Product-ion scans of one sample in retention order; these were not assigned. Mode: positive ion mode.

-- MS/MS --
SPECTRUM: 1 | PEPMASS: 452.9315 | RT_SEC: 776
[172.1993 11]
[184.1371 3]
[187.1781 1]
[291.1780 2]
[294.3032 1]
[310.2959 9]
[312.3381 100]
[313.3687 21]
[327.1466 1]
[408.4289 1]
[410.4065 2]
[411.2305 2]
[413.2011 2]
[433.8676 2]
[434.1854 1]
[435.2022 1]
[436.2632 3]
[436.4503 1]

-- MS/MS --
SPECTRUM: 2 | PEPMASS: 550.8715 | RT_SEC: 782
[159.0219 1]
[161.1032 13]
[162.1381 2]
[179.0853 2]
[296.3133 2]
[324.2996 1]
[336.3892 8]
[354.3769 100]
[355.3754 24]
[356.3422 2]
[479.3095 1]
[515.3345 1]
[531.1797 1]
[532.5363 4]
[533.4532 1]

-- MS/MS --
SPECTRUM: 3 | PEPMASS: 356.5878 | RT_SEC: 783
[296.3497 63]
[297.2592 13]
[298.2837 2]
[314.3372 2]
[338.3069 100]
[339.3073 26]
[340.3801 1]

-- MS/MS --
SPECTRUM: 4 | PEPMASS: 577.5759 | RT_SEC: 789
[182.1423 3]
[210.1174 8]
[232.1726 23]
[233.1071 5]
[251.0500 8]
[303.1500 4]
[304.3299 3]
[313.1892 4]
[321.2503 13]
[349.1525 41]
[350.1796 9]
[365.1552 23]
[366.1470 4]
[378.2211 3]
[463.2393 100]
[464.2663 15]
[478.2405 3]
[492.1670 7]

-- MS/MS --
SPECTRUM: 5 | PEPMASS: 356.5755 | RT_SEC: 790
[241.2398 1]
[296.3227 51]
[297.3255 12]
[314.2370 3]
[315.2122 1]
[337.1492 1]
[337.9124 3]
[338.3159 100]
[339.2839 16]
[354.3655 1]

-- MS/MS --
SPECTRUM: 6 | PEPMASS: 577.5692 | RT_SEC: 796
[210.1221 17]
[232.1130 30]
[251.0852 8]
[303.1556 3]
[313.1338 3]
[321.1941 10]
[324.1371 5]
[349.1827 43]
[350.1816 8]
[364.0511 4]
[365.1279 15]
[382.3914 12]
[417.2830 4]
[463.2467 100]
[464.2217 24]
[465.2584 4]
[558.4146 4]
[560.5166 9]

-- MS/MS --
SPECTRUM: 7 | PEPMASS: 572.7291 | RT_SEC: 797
[175.0056 4]
[187.0199 1]
[229.0619 1]
[246.8652 3]
[247.2338 2]
[275.9528 2]
[308.2954 21]
[309.2621 4]
[324.2779 1]
[325.8173 2]
[326.3072 100]
[528.2407 1]
[537.2538 1]
[553.2411 2]
[554.2892 2]
[555.3336 2]
[556.2713 4]
[571.0157 1]

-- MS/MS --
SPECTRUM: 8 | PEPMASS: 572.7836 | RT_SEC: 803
[229.2218 6]
[247.0574 11]
[274.0321 5]
[296.3677 9]
[308.3618 23]
[309.3093 7]
[326.3356 100]
[327.3392 19]
[439.2069 5]
[537.3569 6]
[552.4722 14]
[553.3403 12]
[554.3992 15]
[555.2941 8]
[556.2795 5]
[568.3681 5]
[569.3297 12]
[570.3483 7]

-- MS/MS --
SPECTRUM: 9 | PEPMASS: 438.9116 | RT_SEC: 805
[296.3236 100]
[297.3441 15]
[313.1558 12]
[314.3446 18]
[324.3020 16]
[338.3282 7]
[341.1770 5]
[354.3063 10]
[376.3664 4]
[378.3507 9]
[392.3561 23]
[393.3768 8]
[394.3484 9]
[404.3678 36]
[410.3286 4]
[420.3626 27]
[421.3338 18]
[422.3789 71]

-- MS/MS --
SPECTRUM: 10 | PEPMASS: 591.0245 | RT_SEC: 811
[210.1322 7]
[232.0945 16]
[251.1454 4]
[318.1568 3]
[335.2088 5]
[363.1774 19]
[364.2168 8]
[365.1401 10]
[392.2743 6]
[409.3083 4]
[477.2715 45]
[478.2778 7]
[479.3745 9]
[480.3964 3]
[571.3451 100]
[572.2535 15]
[573.2881 3]
[574.6130 15]

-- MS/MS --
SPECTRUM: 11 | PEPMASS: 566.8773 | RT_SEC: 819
[256.0629 9]
[270.0544 35]
[270.9855 17]
[271.9568 16]
[341.3840 74]
[342.3167 17]
[359.0833 11]
[386.7723 9]
[387.2159 100]
[387.7130 50]
[388.2328 73]
[388.7440 17]
[389.2144 8]
[507.2449 17]
[548.4752 22]
[549.1888 10]
[550.3883 66]
[551.3733 15]

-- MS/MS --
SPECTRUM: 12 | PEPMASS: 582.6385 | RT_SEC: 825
[242.9935 10]
[244.0191 1]
[286.0347 100]
[287.0545 18]
[565.3945 5]
[566.5309 3]

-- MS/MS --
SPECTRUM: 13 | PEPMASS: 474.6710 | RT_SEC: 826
[177.1922 5]
[296.2427 8]
[306.9855 4]
[324.3324 5]
[358.3232 5]
[363.1750 16]
[416.1815 6]
[427.2449 5]
[430.3476 5]
[431.4276 8]
[434.3496 6]
[439.2761 6]
[443.3577 5]
[446.3495 4]
[455.2699 38]
[456.2831 100]
[457.3064 26]
[458.3829 10]

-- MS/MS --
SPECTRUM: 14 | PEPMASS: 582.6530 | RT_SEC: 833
[243.0329 12]
[244.0522 2]
[271.0538 1]
[286.0278 100]
[287.0225 16]
[287.9828 2]
[296.2999 1]
[520.2720 1]
[522.6190 1]
[564.2707 3]
[565.3405 8]
[566.6119 10]

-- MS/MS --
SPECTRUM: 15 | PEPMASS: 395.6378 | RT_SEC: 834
[227.0962 7]
[237.1014 6]
[241.2006 7]
[251.1422 21]
[253.1910 13]
[269.2058 33]
[270.1707 7]
[271.2225 7]
[293.1912 36]
[294.2064 12]
[307.1992 19]
[308.2294 6]
[311.1937 86]
[312.1467 17]
[325.2103 17]
[376.3728 77]
[377.2940 100]
[378.2708 24]

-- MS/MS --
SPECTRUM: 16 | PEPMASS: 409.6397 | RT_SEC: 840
[133.0974 8]
[189.0933 14]
[203.0844 6]
[217.0984 15]
[229.1260 7]
[257.1560 6]
[267.1432 12]
[269.1334 5]
[283.1353 22]
[284.1452 18]
[285.1389 100]
[286.1444 13]
[297.1225 7]
[311.1546 6]
[321.1987 9]
[339.1700 28]
[340.1859 11]
[392.2427 7]

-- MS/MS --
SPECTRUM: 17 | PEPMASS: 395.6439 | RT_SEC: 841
[185.1000 10]
[201.2303 6]
[241.0923 6]
[251.1168 7]
[269.1813 16]
[271.1664 6]
[281.2548 6]
[293.1633 20]
[296.3192 19]
[307.2059 12]
[308.2750 7]
[311.1834 33]
[312.1850 7]
[325.2803 7]
[335.2635 6]
[376.3359 73]
[377.3001 63]
[378.3442 100]

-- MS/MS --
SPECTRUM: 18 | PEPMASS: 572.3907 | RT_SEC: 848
[296.3537 11]
[297.3008 5]
[334.3033 2]
[338.3270 18]
[339.3820 3]
[352.3666 4]
[362.3329 2]
[363.3412 1]
[380.3528 100]
[381.3669 22]
[382.4279 3]
[553.1671 1]
[554.3644 5]
[555.4034 2]

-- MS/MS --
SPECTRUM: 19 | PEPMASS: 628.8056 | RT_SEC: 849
[258.0231 4]
[276.0335 5]
[290.0317 18]
[296.3682 6]
[314.3177 8]
[315.3380 2]
[316.0754 3]
[334.0154 3]
[568.3356 85]
[591.4378 2]
[593.3992 2]
[608.5775 2]
[609.3406 2]
[610.4515 6]
[610.6562 2]
[611.4370 2]
[611.7495 3]
[612.2808 100]

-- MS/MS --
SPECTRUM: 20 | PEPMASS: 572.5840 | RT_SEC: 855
[268.3309 19]
[296.3516 40]
[297.2830 10]
[338.3383 24]
[371.2433 12]
[380.3527 100]
[381.3141 22]
[473.3091 13]
[478.5851 79]
[479.5208 24]
[528.2912 12]
[535.3987 23]
[537.4332 18]
[552.4453 37]
[553.4163 25]
[554.3358 31]
[555.3572 38]
[556.4143 17]

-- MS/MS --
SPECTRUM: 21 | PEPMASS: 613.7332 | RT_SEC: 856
[195.0543 17]
[196.0803 4]
[314.2186 7]
[315.2579 9]
[333.1598 100]
[334.1735 19]
[335.2339 12]
[354.9792 4]
[357.0595 12]
[556.3584 10]
[571.3603 57]
[572.3828 17]
[582.2531 5]
[583.2861 4]
[594.4957 4]
[595.3862 7]
[596.3241 10]
[597.4080 9]

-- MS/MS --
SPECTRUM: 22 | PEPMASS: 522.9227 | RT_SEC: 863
[198.0219 3]
[270.2995 89]
[296.3069 17]
[297.3246 3]
[298.3399 100]
[299.3636 30]
[300.2306 3]
[301.3034 3]
[314.9593 3]
[363.3658 4]
[386.1156 3]
[422.1493 5]
[424.4436 4]
[437.4104 3]
[463.3970 3]
[478.4312 3]
[488.5184 3]
[506.3976 6]

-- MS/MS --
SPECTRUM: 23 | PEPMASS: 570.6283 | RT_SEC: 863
[230.0116 57]
[230.9924 47]
[232.0323 13]
[233.0244 71]
[246.9953 33]
[248.0081 36]
[274.0527 13]
[275.0500 14]
[294.2946 25]
[296.3627 23]
[509.2727 32]
[524.3561 12]
[526.3317 100]
[527.3456 38]
[542.2468 26]
[552.2968 83]
[553.2745 16]
[554.2350 16]

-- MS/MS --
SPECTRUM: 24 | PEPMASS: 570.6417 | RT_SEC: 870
[230.0018 12]
[233.0179 18]
[246.9834 14]
[257.0733 28]
[294.3612 11]
[296.3590 25]
[312.3014 31]
[313.2462 12]
[324.3451 31]
[509.3841 11]
[524.3239 17]
[526.3116 34]
[527.3389 12]
[535.3496 12]
[551.3425 11]
[552.3461 100]
[553.4248 47]
[554.3045 31]

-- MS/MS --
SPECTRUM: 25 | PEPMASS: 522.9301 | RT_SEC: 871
[255.1180 3]
[270.3109 15]
[296.3138 100]
[297.3260 15]
[298.3237 27]
[299.2929 3]
[393.2290 2]
[434.3819 3]
[461.2926 2]
[463.3491 3]
[465.2885 5]
[476.4279 3]
[488.4890 2]
[503.3297 4]
[504.4432 10]
[505.3967 8]
[506.4078 9]
[507.4155 2]

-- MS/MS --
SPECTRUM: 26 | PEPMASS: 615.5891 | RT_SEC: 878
[195.0426 24]
[302.2654 2]
[303.2230 3]
[316.1158 2]
[317.2014 2]
[335.2069 100]
[336.2392 11]
[337.2579 2]
[415.1706 2]
[422.3046 1]
[557.4537 9]
[558.4729 3]
[570.3793 2]
[582.3860 1]
[584.2919 1]
[596.3394 7]
[597.4480 2]
[598.3036 3]

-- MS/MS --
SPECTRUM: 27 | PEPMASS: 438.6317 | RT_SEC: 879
[140.0468 6]
[159.9921 8]
[186.0415 4]
[226.2391 3]
[254.1907 3]
[296.3250 100]
[297.2968 23]
[314.3712 3]
[322.3363 10]
[336.3311 3]
[364.3760 7]
[374.3998 4]
[392.3474 86]
[393.3365 19]
[394.3544 6]
[420.3573 35]
[421.3679 9]
[422.3994 3]

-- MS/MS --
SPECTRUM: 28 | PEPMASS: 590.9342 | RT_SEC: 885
[294.3207 18]
[295.3105 4]
[296.3409 17]
[306.2182 4]
[310.3197 9]
[312.3317 100]
[313.2637 24]
[314.3489 3]
[322.3595 2]
[338.3549 45]
[339.3043 8]
[340.3409 4]
[380.3659 3]
[546.4888 3]
[570.6091 3]
[572.5721 34]
[573.6361 17]
[574.6511 6]

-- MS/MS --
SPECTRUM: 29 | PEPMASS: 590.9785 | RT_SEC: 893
[294.3090 29]
[295.2909 6]
[296.3469 17]
[297.3277 5]
[312.3253 100]
[313.3243 20]
[333.1857 17]
[334.3980 5]
[338.3492 52]
[339.3479 13]
[534.2787 9]
[548.3069 9]
[550.3185 19]
[563.2973 6]
[572.5720 45]
[573.5871 28]
[574.3137 16]
[589.3762 7]

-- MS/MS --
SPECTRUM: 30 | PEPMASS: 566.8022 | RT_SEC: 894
[227.0106 8]
[227.9468 1]
[229.0348 1]
[255.0443 3]
[257.0536 9]
[258.0549 1]
[270.0304 100]
[271.0305 17]
[272.0334 2]
[274.0770 9]
[550.3625 17]
[551.2542 2]

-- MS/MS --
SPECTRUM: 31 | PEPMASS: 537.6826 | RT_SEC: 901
[197.0818 18]
[213.0544 7]
[215.0122 12]
[242.0301 13]
[242.9702 13]
[255.1181 100]
[256.1764 22]
[296.2764 20]
[298.1540 4]
[324.3847 5]
[380.2667 4]
[492.3274 7]
[493.2372 7]
[497.2192 14]
[518.3333 15]
[519.3914 5]
[520.4241 13]
[521.2819 6]

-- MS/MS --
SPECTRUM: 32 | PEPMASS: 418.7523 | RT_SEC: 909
[124.0773 6]
[125.0201 5]
[138.0602 6]
[140.0320 100]
[142.0185 4]
[168.0493 8]
[208.2093 4]
[294.3277 28]
[295.3016 13]
[304.2652 12]
[344.2301 5]
[350.2816 5]
[372.3526 11]
[373.3085 7]
[390.3765 60]
[391.3419 19]
[400.4634 4]
[402.3097 55]

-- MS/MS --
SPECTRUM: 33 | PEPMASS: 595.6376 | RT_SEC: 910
[213.0527 5]
[255.1400 33]
[256.1115 4]
[271.0925 22]
[272.1895 2]
[311.1217 1]
[313.1812 100]
[314.1504 15]
[315.1643 2]
[545.3900 1]
[554.3306 1]
[576.3326 2]
[576.6891 1]
[577.2560 2]
[578.2775 2]
[578.4410 1]
[579.4154 1]

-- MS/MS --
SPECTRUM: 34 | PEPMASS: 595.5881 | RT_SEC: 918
[213.0673 4]
[255.0943 23]
[256.1115 5]
[271.1161 19]
[272.1225 2]
[296.3115 4]
[301.0043 2]
[313.1625 100]
[314.1869 10]
[422.3574 5]
[450.4346 8]
[452.3155 1]
[496.3862 3]
[511.1700 2]
[522.3337 2]
[575.3942 2]
[576.3870 6]
[577.2007 3]

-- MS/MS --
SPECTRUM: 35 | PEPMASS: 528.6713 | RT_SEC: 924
[189.0239 13]
[205.0575 14]
[217.0816 50]
[218.0249 9]
[231.0612 7]
[232.0442 100]
[233.0381 10]
[241.0046 9]
[258.0961 15]
[294.3177 39]
[295.2797 9]
[296.3018 11]
[492.3096 10]
[493.3417 65]
[494.4402 17]
[495.4546 8]
[510.3876 67]
[511.3694 18]

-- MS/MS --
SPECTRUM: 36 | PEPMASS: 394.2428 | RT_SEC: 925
[134.1116 10]
[199.0869 11]
[211.1442 10]
[227.1415 4]
[251.1312 7]
[253.1166 5]
[265.1637 3]
[267.1471 21]
[268.1476 100]
[269.1609 36]
[270.1351 5]
[291.1680 4]
[297.2257 3]
[309.1624 4]
[323.1978 8]
[335.2649 15]
[336.2326 4]
[375.3264 6]

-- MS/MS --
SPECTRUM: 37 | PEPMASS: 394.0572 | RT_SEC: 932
[134.0804 12]
[171.1053 4]
[199.0540 5]
[211.1267 10]
[239.1384 4]
[241.1191 4]
[251.1508 8]
[267.1237 21]
[268.1433 100]
[269.1780 30]
[270.1132 5]
[291.1807 6]
[297.3061 5]
[309.1906 9]
[323.2480 8]
[335.2114 9]
[336.3117 4]
[375.2474 5]

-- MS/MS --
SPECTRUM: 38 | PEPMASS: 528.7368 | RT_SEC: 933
[189.0831 21]
[217.0430 42]
[218.0927 15]
[232.0541 76]
[232.9983 14]
[239.0712 15]
[240.9704 14]
[258.0613 20]
[294.2736 33]
[410.3010 19]
[470.3420 29]
[492.3590 26]
[493.3831 85]
[494.3619 23]
[509.4018 28]
[510.3551 100]
[511.3193 37]
[512.2895 19]

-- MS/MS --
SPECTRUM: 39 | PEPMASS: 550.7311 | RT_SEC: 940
[214.0076 23]
[229.0573 43]
[230.0519 18]
[241.0391 27]
[256.0528 100]
[257.0292 100]
[258.0257 24]
[292.2918 16]
[312.0695 17]
[451.2966 33]
[480.2352 19]
[491.2240 19]
[491.4086 16]
[492.3574 17]
[493.2965 52]
[494.3044 19]
[506.3979 18]
[533.3898 32]

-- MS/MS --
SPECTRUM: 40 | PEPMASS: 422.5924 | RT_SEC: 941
[280.2653 2]
[294.3522 7]
[321.3276 1]
[324.3608 3]
[332.3397 11]
[333.3080 4]
[334.3799 54]
[335.3429 11]
[348.4143 1]
[350.3079 100]
[351.3167 27]
[352.3353 5]
[353.3334 1]
[376.3780 1]
[377.2086 1]
[402.3138 2]
[403.4314 1]
[404.3247 3]

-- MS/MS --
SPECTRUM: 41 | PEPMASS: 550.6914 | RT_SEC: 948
[214.1056 13]
[229.0182 57]
[241.0467 16]
[256.0600 100]
[257.0267 72]
[258.0129 27]
[259.0229 13]
[312.0546 45]
[418.3516 19]
[450.3854 13]
[452.2810 18]
[491.3769 14]
[492.4040 19]
[493.2752 13]
[494.3036 20]
[532.3335 17]
[533.2500 35]
[534.4318 27]

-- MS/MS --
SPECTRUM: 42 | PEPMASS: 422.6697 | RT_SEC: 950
[126.0373 2]
[195.1089 3]
[294.2592 6]
[295.3598 3]
[296.3058 4]
[324.3047 4]
[332.3322 16]
[333.2983 3]
[334.3641 55]
[335.3583 12]
[336.3429 3]
[350.3176 100]
[351.3028 24]
[352.3813 7]
[377.2984 3]
[404.2677 2]
[405.3066 2]
[406.2723 2]

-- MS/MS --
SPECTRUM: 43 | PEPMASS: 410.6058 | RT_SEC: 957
[296.3559 4]
[297.3375 3]
[337.2105 1]
[338.3466 43]
[339.2880 10]
[340.3928 2]
[349.7680 1]
[350.3643 61]
[351.4075 16]
[352.3418 2]
[368.4008 100]
[369.3708 28]
[370.4541 5]
[392.4139 4]
[393.2594 2]

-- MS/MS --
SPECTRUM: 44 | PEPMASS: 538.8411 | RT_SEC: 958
[186.0484 26]
[205.0171 9]
[213.0142 15]
[214.0899 17]
[229.0280 100]
[230.0123 13]
[241.0090 18]
[242.0237 12]
[247.0768 16]
[256.0803 72]
[257.0544 90]
[258.0084 20]
[259.0310 10]
[366.3958 25]
[480.2889 14]
[520.4237 15]
[521.3444 17]
[522.4230 9]

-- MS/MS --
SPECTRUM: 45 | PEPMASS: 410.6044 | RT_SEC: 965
[125.1582 3]
[296.3384 7]
[297.0893 3]
[323.2094 3]
[338.3388 51]
[339.2809 13]
[340.0946 3]
[350.3573 65]
[351.4094 20]
[367.3202 4]
[368.3814 100]
[369.3690 26]
[383.2406 3]
[391.3917 3]
[392.3335 15]
[393.2487 7]
[394.3140 5]
[400.3656 6]

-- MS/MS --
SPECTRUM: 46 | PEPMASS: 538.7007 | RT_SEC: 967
[186.0334 15]
[213.0305 9]
[214.0172 8]
[217.0075 10]
[229.0401 78]
[241.0130 16]
[247.0404 8]
[256.0680 99]
[257.0649 100]
[258.0435 17]
[296.3308 13]
[297.9990 7]
[366.4090 11]
[466.4117 47]
[467.4191 15]
[480.3765 13]
[520.4065 22]
[521.3739 7]

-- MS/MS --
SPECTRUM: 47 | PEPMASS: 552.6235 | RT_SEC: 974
[186.0476 19]
[213.0668 13]
[214.0438 11]
[215.0847 6]
[217.0763 9]
[229.0401 100]
[230.0768 15]
[241.0669 12]
[242.0342 11]
[247.0524 9]
[255.0875 7]
[256.0532 68]
[257.0353 92]
[258.0575 16]
[480.2650 7]
[494.3580 7]
[535.3635 12]
[536.3010 7]

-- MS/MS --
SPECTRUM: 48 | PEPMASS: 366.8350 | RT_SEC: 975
[109.1001 3]
[123.1635 3]
[176.9987 2]
[207.2408 2]
[208.1205 2]
[237.1626 3]
[282.2513 2]
[293.3356 3]
[294.2973 92]
[295.2892 32]
[296.3187 76]
[321.1287 5]
[324.2734 2]
[338.4009 66]
[339.3368 9]
[348.3393 100]
[349.2875 35]
[350.3345 4]

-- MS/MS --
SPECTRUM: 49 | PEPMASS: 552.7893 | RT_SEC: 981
[186.0211 20]
[205.0612 8]
[213.0295 10]
[214.0108 9]
[215.0116 7]
[217.1167 9]
[229.0468 76]
[230.0110 12]
[241.0569 16]
[242.0155 10]
[247.0878 8]
[256.0394 78]
[257.0588 100]
[258.0524 17]
[259.0415 8]
[300.0749 7]
[494.3177 11]
[535.3627 10]

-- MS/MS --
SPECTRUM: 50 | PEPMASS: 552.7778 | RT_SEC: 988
[186.0598 12]
[213.0588 13]
[214.0087 12]
[215.0413 9]
[217.0693 11]
[229.0532 83]
[230.0462 14]
[241.0088 15]
[242.0507 8]
[247.1034 11]
[256.0604 77]
[257.0199 100]
[258.0474 23]
[259.0434 6]
[480.3232 9]
[494.4029 6]
[535.3453 11]
[536.3045 8]

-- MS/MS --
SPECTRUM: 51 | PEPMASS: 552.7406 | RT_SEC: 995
[186.0078 18]
[186.9549 5]
[197.0365 5]
[213.0958 10]
[214.0442 10]
[216.9849 9]
[229.0232 93]
[230.0400 17]
[231.0304 8]
[241.0429 21]
[242.0587 9]
[247.0247 7]
[255.1034 8]
[256.0583 92]
[257.0758 100]
[258.0597 18]
[298.0134 6]
[424.2689 5]

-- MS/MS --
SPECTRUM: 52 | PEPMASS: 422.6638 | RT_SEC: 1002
[134.1005 26]
[135.0955 3]
[148.0749 13]
[296.3233 10]
[297.2418 2]
[322.2604 10]
[323.2703 4]
[336.2381 100]
[337.2529 34]
[338.2430 4]
[350.2475 8]
[351.2797 6]
[352.3557 3]
[364.3256 4]
[377.2706 3]
[403.2988 2]
[404.3553 2]
[405.2921 3]

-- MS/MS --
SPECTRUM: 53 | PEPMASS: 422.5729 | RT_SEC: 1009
[120.0927 4]
[134.0914 10]
[148.1177 12]
[162.0888 2]
[195.0885 2]
[296.3037 3]
[322.2252 8]
[323.2749 2]
[336.2715 100]
[337.2390 36]
[338.2291 6]
[350.2666 12]
[351.2294 8]
[364.2754 4]
[365.1901 2]
[377.1958 2]
[378.4368 2]
[404.3779 3]

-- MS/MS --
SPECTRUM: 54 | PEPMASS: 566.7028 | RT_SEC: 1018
[185.8853 7]
[215.0451 10]
[217.1338 8]
[226.9983 9]
[229.0490 53]
[242.0475 7]
[256.0615 41]
[257.0373 51]
[258.0067 17]
[270.0060 100]
[271.0438 28]
[297.9909 7]
[494.3219 7]
[508.3436 7]
[548.2714 9]
[548.5270 7]
[549.2701 19]
[550.4506 12]

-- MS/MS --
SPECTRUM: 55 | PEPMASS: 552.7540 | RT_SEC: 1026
[186.0127 16]
[205.0576 9]
[213.0038 11]
[214.0375 10]
[215.1151 14]
[217.0551 13]
[229.0346 91]
[230.0032 20]
[241.0380 21]
[242.0326 16]
[247.1028 13]
[256.0718 88]
[257.0330 100]
[258.0315 15]
[481.4010 8]
[494.3937 13]
[535.4539 13]
[536.4508 12]

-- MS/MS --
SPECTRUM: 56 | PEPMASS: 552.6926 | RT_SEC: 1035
[186.0069 16]
[213.0507 17]
[214.0378 18]
[217.0667 14]
[225.0457 10]
[229.0086 100]
[230.0380 20]
[241.0012 18]
[242.0667 14]
[247.1330 9]
[255.0558 8]
[256.0437 74]
[257.0580 98]
[257.9970 22]
[480.2540 9]
[494.3504 9]
[535.4503 10]
[536.4229 8]

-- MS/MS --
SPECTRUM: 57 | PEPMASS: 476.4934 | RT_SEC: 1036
[294.1757 10]
[296.1817 16]
[324.3210 13]
[332.9602 11]
[376.3414 11]
[380.4041 11]
[387.7422 9]
[389.1483 9]
[390.4248 15]
[392.3656 10]
[403.3802 14]
[404.3560 100]
[405.4177 63]
[406.4214 84]
[407.3763 14]
[458.4044 27]
[459.3191 22]
[460.1982 20]

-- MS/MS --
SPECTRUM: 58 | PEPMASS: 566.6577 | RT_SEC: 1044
[186.0451 15]
[213.0052 17]
[215.0866 14]
[229.0505 100]
[230.0444 23]
[241.0649 14]
[242.0398 13]
[247.0514 10]
[256.0200 79]
[257.0170 89]
[258.0883 10]
[270.0742 71]
[271.0873 18]
[272.0633 14]
[508.4179 14]
[547.3651 10]
[549.3164 12]
[550.3986 24]

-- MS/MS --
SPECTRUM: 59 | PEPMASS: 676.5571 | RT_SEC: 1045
[218.1077 11]
[232.0765 9]
[336.1190 95]
[337.0835 15]
[350.1646 57]
[351.1648 8]
[354.1927 9]
[368.1753 5]
[379.2747 5]
[392.3035 6]
[449.1532 11]
[450.1477 4]
[463.2448 36]
[549.2311 48]
[550.2209 10]
[563.2638 100]
[564.2892 26]
[632.3997 7]

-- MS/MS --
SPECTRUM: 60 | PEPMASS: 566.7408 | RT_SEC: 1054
[186.1080 10]
[213.0243 10]
[214.0494 7]
[229.0544 22]
[256.0858 47]
[257.0467 45]
[270.0356 100]
[270.9495 14]
[271.9590 13]
[297.2459 8]
[430.6697 5]
[494.3508 7]
[508.5050 5]
[547.4543 11]
[548.3164 10]
[549.4065 9]
[550.4430 18]
[557.3138 6]

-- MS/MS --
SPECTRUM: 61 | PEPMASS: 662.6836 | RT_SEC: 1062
[218.1156 17]
[236.0945 7]
[336.1481 85]
[337.1619 21]
[338.1787 3]
[354.2001 8]
[449.2286 36]
[450.1998 7]
[467.2256 3]
[495.2374 23]
[496.1856 10]
[549.2671 100]
[550.2585 25]
[551.2842 56]
[552.2769 13]
[607.2997 43]
[608.3306 5]
[643.4359 3]

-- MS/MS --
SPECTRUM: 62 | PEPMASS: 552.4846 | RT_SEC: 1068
[186.0252 19]
[213.0619 9]
[214.0351 11]
[215.1480 9]
[229.0491 100]
[230.0663 13]
[241.0512 11]
[242.0422 9]
[256.0273 66]
[257.0330 81]
[258.0264 24]
[354.3319 9]
[494.2548 10]
[532.5010 9]
[533.2499 10]
[534.2638 19]
[534.5084 12]
[535.3951 17]

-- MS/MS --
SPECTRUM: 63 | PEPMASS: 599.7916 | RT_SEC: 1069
[199.0310 27]
[265.1660 26]
[285.0132 100]
[338.3188 25]
[343.0061 27]
[480.5218 25]
[527.4026 27]
[537.2085 25]
[540.3690 34]
[545.5555 31]
[564.4921 44]
[575.3707 48]
[576.7755 34]
[579.5375 59]
[580.4934 60]
[581.1666 25]
[582.4171 30]
[594.0557 27]

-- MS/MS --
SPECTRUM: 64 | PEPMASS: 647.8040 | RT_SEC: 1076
[235.0306 14]
[273.0905 5]
[291.0566 11]
[292.1025 4]
[329.1055 15]
[330.1792 5]
[347.1407 20]
[367.0736 6]
[385.2319 43]
[386.1927 9]
[403.2682 6]
[441.2867 100]
[442.2426 34]
[443.2014 7]
[535.2140 10]
[591.3639 53]
[592.3274 28]
[630.4410 5]

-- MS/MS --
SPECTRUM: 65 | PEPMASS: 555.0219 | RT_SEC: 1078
[185.9594 9]
[229.0066 8]
[229.9717 18]
[256.1277 10]
[257.0748 22]
[257.9603 13]
[281.1157 7]
[371.1852 9]
[423.1457 7]
[467.3148 10]
[512.4017 20]
[514.0767 9]
[533.1788 12]
[536.3680 10]
[538.3561 9]
[540.0720 8]
[541.3030 8]
[553.3802 100]

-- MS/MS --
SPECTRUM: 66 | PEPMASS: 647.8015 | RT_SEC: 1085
[235.0081 11]
[272.9465 5]
[291.1148 13]
[329.1912 16]
[347.1385 13]
[385.2090 54]
[386.2771 9]
[403.2622 6]
[441.2571 100]
[442.2638 26]
[463.2407 4]
[479.1591 5]
[535.1846 8]
[591.3315 60]
[592.3027 27]
[606.9683 5]
[629.3960 4]
[630.3726 8]

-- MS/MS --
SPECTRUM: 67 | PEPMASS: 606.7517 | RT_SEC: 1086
[219.0533 6]
[265.0737 6]
[293.2341 7]
[296.3365 32]
[310.1556 6]
[311.2093 6]
[324.1473 7]
[476.3556 6]
[479.3973 7]
[560.3900 7]
[578.5172 100]
[579.4838 42]
[580.4990 24]
[587.0689 7]
[587.2289 7]
[588.4943 92]
[589.5398 32]
[590.4219 26]

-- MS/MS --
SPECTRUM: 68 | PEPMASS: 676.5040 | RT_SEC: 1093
[218.0420 15]
[336.1202 79]
[337.0735 18]
[340.3344 8]
[350.1589 24]
[368.2023 11]
[449.1672 9]
[463.2090 29]
[464.1745 8]
[549.2219 62]
[550.1841 9]
[562.2302 8]
[563.2777 100]
[575.3199 9]
[614.1829 8]
[637.7719 8]
[642.1194 11]
[652.8230 9]

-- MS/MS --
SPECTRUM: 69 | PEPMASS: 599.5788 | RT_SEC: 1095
[319.2081 51]
[405.2717 66]
[414.9909 66]
[415.8970 61]
[458.9923 58]
[500.1781 60]
[500.8362 56]
[511.2027 61]
[523.3383 62]
[524.4265 49]
[543.3572 68]
[554.6938 59]
[555.2781 75]
[556.1741 78]
[557.4373 100]
[559.9841 100]
[583.5723 86]
[585.5547 58]

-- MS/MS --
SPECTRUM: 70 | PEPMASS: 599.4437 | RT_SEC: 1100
[190.0536 50]
[285.1157 41]
[425.1159 57]
[435.3362 42]
[454.0534 35]
[459.0855 33]
[467.7102 51]
[500.1919 40]
[527.4250 59]
[537.2575 42]
[545.8121 36]
[551.8978 39]
[555.1976 75]
[556.3242 100]
[559.4606 34]
[579.4994 46]
[582.2100 36]
[584.8682 69]

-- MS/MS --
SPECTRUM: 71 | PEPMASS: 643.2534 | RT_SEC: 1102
[196.1594 22]
[197.1151 14]
[215.1767 11]
[427.0532 11]
[523.3161 13]
[550.9343 23]
[551.8783 10]
[573.0532 11]
[581.2587 19]
[596.0856 11]
[598.5535 14]
[599.1968 15]
[601.0218 10]
[625.2197 10]
[635.0532 12]
[635.5543 12]
[641.1495 14]
[643.2474 100]

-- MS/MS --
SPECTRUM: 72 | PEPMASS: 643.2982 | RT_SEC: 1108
[197.1082 66]
[361.8965 41]
[435.1168 53]
[511.2426 66]
[544.0499 39]
[545.5516 38]
[563.0685 51]
[563.6782 44]
[581.1760 85]
[582.5785 65]
[585.9321 50]
[599.1769 100]
[617.2719 48]
[621.1802 66]
[622.5236 41]
[623.0424 40]
[624.3973 44]
[627.5880 40]

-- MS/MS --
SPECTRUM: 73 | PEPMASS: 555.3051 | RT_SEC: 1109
[362.8842 100]
[433.1481 54]
[448.3031 72]
[455.1722 75]
[481.0231 52]
[490.8197 43]
[493.1008 63]
[495.7002 47]
[498.2368 47]
[505.4610 48]
[508.7200 73]
[509.6829 58]
[511.1050 58]
[532.5356 44]
[536.3036 50]
[547.3667 89]
[552.6849 96]
[553.3215 45]

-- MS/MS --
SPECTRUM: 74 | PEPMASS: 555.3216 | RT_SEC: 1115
[210.1569 30]
[315.3662 20]
[362.8177 21]
[455.1855 100]
[477.0896 22]
[481.8345 22]
[491.1480 20]
[491.7692 22]
[493.5862 23]
[494.1448 25]
[496.9746 32]
[510.7476 34]
[518.3771 20]
[523.8307 34]
[525.9635 25]
[533.0042 30]
[537.0508 30]
[552.7091 28]

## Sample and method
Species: Fungi
MS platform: amaZon X
Study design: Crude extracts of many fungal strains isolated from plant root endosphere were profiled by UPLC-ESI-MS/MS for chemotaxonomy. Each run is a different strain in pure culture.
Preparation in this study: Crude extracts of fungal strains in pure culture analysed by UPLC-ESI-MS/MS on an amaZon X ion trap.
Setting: root endosphere isolate
Method: UPLC-ESI-MS/MS, amaZon X
Material: crude extract of pure fungal culture
Title: Metabolomics-based chemotaxonomy of root endophytic fungi - UPLC-ESI-MS/MS dataset
